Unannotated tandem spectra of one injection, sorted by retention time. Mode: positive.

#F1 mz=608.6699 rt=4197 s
272.306=15;
296.315=17;
300.338=48;
324.357=8;
328.386=30;
352.432=17;
356.442=50;
370.398=9;
552.439=25;
589.969=22;
590.767=100;
591.697=53

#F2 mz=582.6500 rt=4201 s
563.892=100;
564.859=7

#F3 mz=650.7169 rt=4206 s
139.118=2;
141.100=2;
153.049=3;
169.173=2;
183.195=2;
295.295=21;
323.374=22;
351.409=2;
356.430=7;
368.438=7;
370.441=8;
590.667=2;
632.732=24;
633.766=100

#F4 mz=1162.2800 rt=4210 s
296.331=1;
324.363=2;
510.585=1;
562.629=1;
563.630=2;
580.639=47;
581.643=100;
582.646=50

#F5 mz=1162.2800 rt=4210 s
563.742=1;
580.757=52;
581.750=100;
582.722=52

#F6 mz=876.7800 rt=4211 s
571.581=21;
575.639=20;
576.629=27;
577.658=38;
595.620=100;
597.583=29;
603.671=20;
604.711=20;
605.702=27;
606.684=31;
607.708=21;
623.723=26;
625.651=64;
859.928=50

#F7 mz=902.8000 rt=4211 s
577.604=13;
578.652=13;
595.660=13;
597.624=42;
601.662=15;
602.669=24;
603.653=53;
604.741=24;
605.671=20;
621.601=76;
623.612=62;
649.643=38;
885.103=34;
885.939=100

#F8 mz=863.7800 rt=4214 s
562.628=32;
563.598=77;
564.630=65;
565.621=29;
566.641=18;
576.632=29;
577.646=57;
578.626=48;
590.660=43;
591.644=57;
592.649=45;
605.682=19;
846.089=24;
846.923=100

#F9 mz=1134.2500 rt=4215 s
268.300=6;
296.331=26;
297.335=19;
324.361=7;
325.366=5;
535.600=5;
546.372=7;
552.608=58;
553.611=99;
554.614=48;
563.632=7;
580.639=50;
581.642=100;
582.646=52

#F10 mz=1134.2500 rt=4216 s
546.496=6;
547.504=6;
552.741=46;
553.728=91;
554.708=45;
580.770=50;
581.767=100;
582.760=52

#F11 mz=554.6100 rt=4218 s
296.332=22;
297.335=28;
298.339=4;
300.326=3;
301.330=3;
535.601=15;
536.605=5;
554.615=100

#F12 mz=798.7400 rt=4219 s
495.606=1;
496.576=4;
497.514=3;
523.615=26;
524.597=85;
525.580=100;
539.633=2;
551.606=11;
552.618=51;
553.603=67;
580.739=2;
581.720=2;
657.795=4;
780.877=2

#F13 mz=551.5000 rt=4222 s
123.157=16;
211.203=36;
212.202=24;
237.210=16;
238.236=19;
239.254=76;
248.315=16;
265.260=54;
266.276=64;
300.352=45;
321.374=17;
476.661=17;
495.374=16;
534.741=100

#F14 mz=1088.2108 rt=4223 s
512.512=31;
522.933=20;
574.486=20;
580.834=19;
748.804=21;
968.466=26;
1015.213=23;
1028.217=34;
1029.182=30;
1053.272=40;
1058.064=35;
1059.035=39;
1070.171=100;
1071.192=85

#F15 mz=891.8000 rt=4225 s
549.455=24;
591.787=50;
592.663=75;
609.640=100;
611.701=41;
619.559=29;
620.701=30;
623.601=50;
760.495=19;
832.873=24;
856.819=33;
873.429=27;
874.135=62;
875.025=61

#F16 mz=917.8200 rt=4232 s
125.051=66;
167.895=80;
203.909=59;
286.292=63;
307.709=58;
371.045=73;
374.042=60;
476.088=65;
638.201=50;
899.870=100

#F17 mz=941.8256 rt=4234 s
590.774=6;
615.656=9;
633.724=8;
635.748=5;
641.663=8;
642.749=17;
643.783=8;
644.760=6;
645.771=6;
881.416=6;
882.266=20;
923.119=33;
924.025=75;
924.959=100

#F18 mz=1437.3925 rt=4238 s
575.505=25;
794.937=28;
834.781=27;
835.656=100;
836.664=64;
850.945=25;
859.019=54;
863.804=24;
1053.970=22;
1079.133=22;
1139.101=26;
1403.395=35;
1420.762=46;
1421.638=47

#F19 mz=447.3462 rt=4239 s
83.119=1;
99.104=13;
140.040=2;
141.138=57;
149.083=5;
287.057=2;
289.139=100;
290.272=1;
307.198=31;
429.418=4;
431.185=4

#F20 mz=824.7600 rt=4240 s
523.583=21;
524.591=42;
525.580=43;
549.635=19;
550.604=68;
551.610=100;
552.631=48;
553.615=62;
565.531=6;
577.629=10;
578.640=28;
579.637=42;
807.095=6;
807.987=15

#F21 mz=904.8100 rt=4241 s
577.591=12;
597.658=9;
602.649=19;
603.656=52;
604.635=72;
605.638=74;
606.640=45;
607.668=29;
623.590=62;
625.617=32;
632.702=9;
869.985=13;
886.971=11;
887.918=100

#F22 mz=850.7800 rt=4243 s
524.558=9;
549.606=31;
550.577=72;
551.588=85;
552.597=36;
553.589=34;
575.618=15;
576.607=63;
577.619=100;
578.613=82;
579.618=97;
604.623=17;
605.636=26;
833.829=37

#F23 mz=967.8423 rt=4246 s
109.102=7;
184.073=100;
250.963=6;
257.852=5;
305.870=6;
323.892=6;
368.199=7;
400.044=6;
408.197=6;
439.445=6;
495.221=6;
542.201=6;
682.606=6

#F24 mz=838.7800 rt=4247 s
537.644=29;
538.643=70;
539.637=70;
551.640=25;
552.658=30;
553.636=32;
563.629=24;
564.650=88;
565.640=100;
578.641=48;
579.630=60;
592.688=18;
593.686=23;
821.890=30

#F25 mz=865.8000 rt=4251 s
527.562=14;
563.653=14;
564.653=53;
565.642=100;
566.617=74;
578.639=33;
579.634=53;
580.624=41;
590.658=20;
591.666=41;
592.630=33;
605.662=20;
606.656=20;
848.924=43

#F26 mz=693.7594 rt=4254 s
169.142=3;
329.389=3;
357.718=3;
369.318=3;
371.336=4;
606.712=2;
633.417=5;
634.212=3;
634.906=3;
649.157=3;
675.046=9;
675.969=37;
676.785=100;
677.770=2

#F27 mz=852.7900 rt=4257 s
524.627=3;
550.653=4;
551.687=24;
552.665=60;
553.648=59;
554.514=2;
577.684=24;
578.699=83;
579.665=100;
580.674=3;
606.716=5;
607.767=6;
835.067=2;
835.958=17

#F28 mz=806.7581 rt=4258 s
521.569=15;
533.774=8;
535.689=27;
538.744=33;
539.761=12;
540.853=15;
549.593=12;
550.672=12;
747.109=8;
747.777=12;
748.898=10;
771.924=11;
788.923=100;
789.855=33

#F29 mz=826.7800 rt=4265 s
523.586=3;
524.584=13;
525.577=11;
551.660=29;
552.636=91;
553.584=100;
554.283=4;
579.613=2;
580.661=8;
581.681=11

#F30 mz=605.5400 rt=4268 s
135.108=10;
149.122=9;
247.289=28;
248.281=23;
265.290=100;
266.277=98;
267.275=20;
321.312=28;
322.354=33;
323.363=11;
339.385=11;
340.344=17;
530.629=33;
531.613=15

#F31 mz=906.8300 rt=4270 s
579.603=3;
580.572=3;
603.638=7;
604.632=29;
605.650=77;
606.628=100;
607.609=70;
608.659=3;
625.616=23;
632.736=3;
633.760=3;
871.886=3;
889.046=4;
889.924=42

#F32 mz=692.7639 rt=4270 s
141.188=1;
153.050=2;
167.092=1;
181.223=1;
183.186=1;
195.220=2;
197.151=1;
225.178=1;
356.398=3;
370.387=15;
632.702=1;
673.498=2;
674.938=22;
675.815=100

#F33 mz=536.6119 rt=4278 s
149.045=1;
281.051=1;
299.062=2;
415.038=1;
417.858=1;
476.871=1;
536.613=100

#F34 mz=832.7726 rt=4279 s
95.086=6;
105.079=4;
167.940=5;
184.073=100;
185.078=13;
263.240=5;
264.266=8;
500.281=5;
529.604=5;
629.943=5;
630.424=6;
671.216=5;
779.555=6;
791.056=6

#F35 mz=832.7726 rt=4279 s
184.099=24;
355.155=33;
504.596=20;
533.647=20;
548.806=24;
549.598=77;
559.694=23;
563.679=35;
564.686=17;
575.634=88;
576.681=35;
577.567=18;
814.953=100;
815.893=51

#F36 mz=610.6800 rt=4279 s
591.916=100;
592.888=9

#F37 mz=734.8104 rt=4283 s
184.074=15;
422.472=1;
450.504=1;
478.535=8;
479.537=1;
482.531=1;
506.566=7;
507.570=1;
510.562=1;
534.598=2;
562.630=1;
716.802=6;
717.805=2;
734.812=100

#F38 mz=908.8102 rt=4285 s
599.618=18;
600.622=10;
603.671=7;
604.701=4;
623.613=15;
624.680=11;
625.646=100;
626.630=47;
627.624=16;
628.738=8;
651.676=21;
652.713=13;
653.647=4;
891.972=6

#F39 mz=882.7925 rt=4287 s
240.232=5;
578.666=3;
597.582=12;
598.651=9;
599.584=56;
600.653=26;
601.652=5;
602.673=2;
625.604=100;
626.628=17;
627.656=4;
628.789=4;
864.969=6;
865.910=13

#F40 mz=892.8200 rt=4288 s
577.678=10;
578.696=33;
579.690=32;
590.688=14;
591.709=39;
592.694=89;
593.695=100;
604.691=28;
605.688=34;
606.710=13;
607.711=15;
618.720=23;
619.700=30;
875.984=40

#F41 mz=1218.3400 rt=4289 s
296.331=2;
297.334=2;
352.393=2;
353.397=2;
591.662=2;
608.670=51;
609.674=100;
610.678=51

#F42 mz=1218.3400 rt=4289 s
608.870=51;
609.820=100;
610.757=46;
611.534=2

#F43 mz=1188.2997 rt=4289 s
268.300=2;
296.331=15;
300.326=1;
324.362=7;
352.394=12;
356.389=1;
562.629=5;
580.639=96;
590.661=7;
608.670=100;
1151.235=1

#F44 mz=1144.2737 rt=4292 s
536.690=29;
538.545=22;
608.931=26;
846.951=23;
891.577=85;
892.634=63;
956.953=21;
1010.731=23;
1070.256=32;
1070.941=45;
1073.057=21;
1084.189=41;
1126.252=100;
1127.621=23

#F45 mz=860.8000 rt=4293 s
532.597=27;
561.665=58;
575.695=53;
576.698=38;
577.731=57;
578.669=31;
587.691=17;
589.571=58;
601.694=17;
602.630=20;
603.596=66;
604.636=50;
843.014=49;
843.888=100

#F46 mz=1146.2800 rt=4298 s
538.678=48;
546.558=4;
552.695=32;
558.555=3;
560.545=16;
580.843=7;
594.772=24;
608.745=100;
702.642=5;
836.933=4;
871.899=3;
893.694=6;
1086.147=9;
1128.261=7

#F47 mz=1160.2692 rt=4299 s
296.331=25;
300.326=2;
324.362=1;
352.394=10;
356.388=1;
534.598=5;
546.373=1;
552.608=98;
552.902=1;
580.640=13;
590.659=7;
608.670=100;
1152.044=1

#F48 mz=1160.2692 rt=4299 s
534.764=1;
546.491=1;
552.692=78;
553.804=2;
580.749=11;
608.763=100;
609.446=4

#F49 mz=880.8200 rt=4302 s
551.677=4;
552.653=11;
553.636=11;
577.687=23;
578.668=78;
579.674=100;
580.675=71;
581.663=75;
605.697=20;
606.721=70;
607.685=82;
608.525=3;
863.147=2;
863.964=22

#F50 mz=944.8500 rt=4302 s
604.598=7;
605.641=9;
616.727=7;
617.627=11;
618.650=19;
619.651=22;
630.635=17;
631.669=21;
643.680=19;
644.662=33;
645.664=43;
909.896=15;
927.103=9;
927.949=100

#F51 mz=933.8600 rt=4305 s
603.706=9;
604.671=36;
605.638=64;
606.649=46;
607.719=7;
627.651=5;
631.703=21;
632.699=63;
633.676=100;
634.666=82;
649.606=8;
651.725=8;
916.080=9;
916.983=60

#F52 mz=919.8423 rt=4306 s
577.755=11;
593.707=18;
605.698=49;
606.772=11;
618.752=11;
619.665=100;
620.659=28;
621.719=79;
633.765=11;
647.661=19;
864.973=15;
886.022=23;
903.068=53;
903.988=81

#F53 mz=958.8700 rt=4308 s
603.659=12;
604.661=23;
605.660=15;
629.645=14;
630.690=35;
631.680=42;
632.692=36;
633.686=32;
657.702=24;
658.699=73;
659.696=69;
923.996=12;
941.022=29;
941.974=100

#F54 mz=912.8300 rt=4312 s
561.491=9;
589.630=16;
601.598=12;
613.737=8;
626.684=18;
627.591=49;
628.641=91;
629.630=100;
630.618=29;
654.657=16;
655.652=30;
894.007=13;
894.998=41;
895.994=91

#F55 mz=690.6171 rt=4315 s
97.101=75;
111.117=68;
169.938=70;
184.073=100;
185.077=75;
188.899=65;
212.002=63;
257.039=68;
365.407=73;
400.021=77;
609.632=74;
641.763=64;
643.514=74

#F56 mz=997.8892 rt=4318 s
567.867=3;
603.732=4;
634.033=3;
659.815=3;
699.784=4;
746.750=4;
843.418=2;
882.245=3;
937.750=12;
938.679=2;
961.984=3;
980.118=22;
980.922=25;
997.885=100

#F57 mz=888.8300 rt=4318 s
563.575=6;
575.597=9;
577.741=9;
589.610=97;
603.617=90;
604.617=100;
605.645=67;
606.658=50;
615.707=8;
617.762=9;
631.705=12;
632.695=17;
870.959=34;
871.913=42

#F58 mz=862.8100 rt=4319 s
563.595=100;
575.589=10;
577.614=69;
578.636=19;
579.725=19;
589.629=53;
591.541=16;
594.759=9;
603.658=28;
604.608=16;
605.586=32;
606.739=12;
845.024=17;
845.925=39

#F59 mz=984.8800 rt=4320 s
630.695=8;
631.718=10;
632.717=12;
633.717=10;
656.738=14;
657.750=16;
658.758=11;
659.782=12;
683.802=9;
684.745=26;
685.760=28;
950.073=13;
967.149=35;
968.044=100

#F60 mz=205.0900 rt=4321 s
148.914=63;
188.163=100

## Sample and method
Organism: Homo sapiens
Instrument: LTQ Orbitrap Velos
Preparation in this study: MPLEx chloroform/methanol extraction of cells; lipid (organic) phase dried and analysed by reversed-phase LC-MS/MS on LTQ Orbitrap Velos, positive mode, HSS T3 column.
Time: 36 h
Material: primary human airway epithelial cells
Method: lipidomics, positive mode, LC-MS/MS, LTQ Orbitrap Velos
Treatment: icMERS-CoV infection
Extract: MPLEx chloroform/methanol, lipid phase
Data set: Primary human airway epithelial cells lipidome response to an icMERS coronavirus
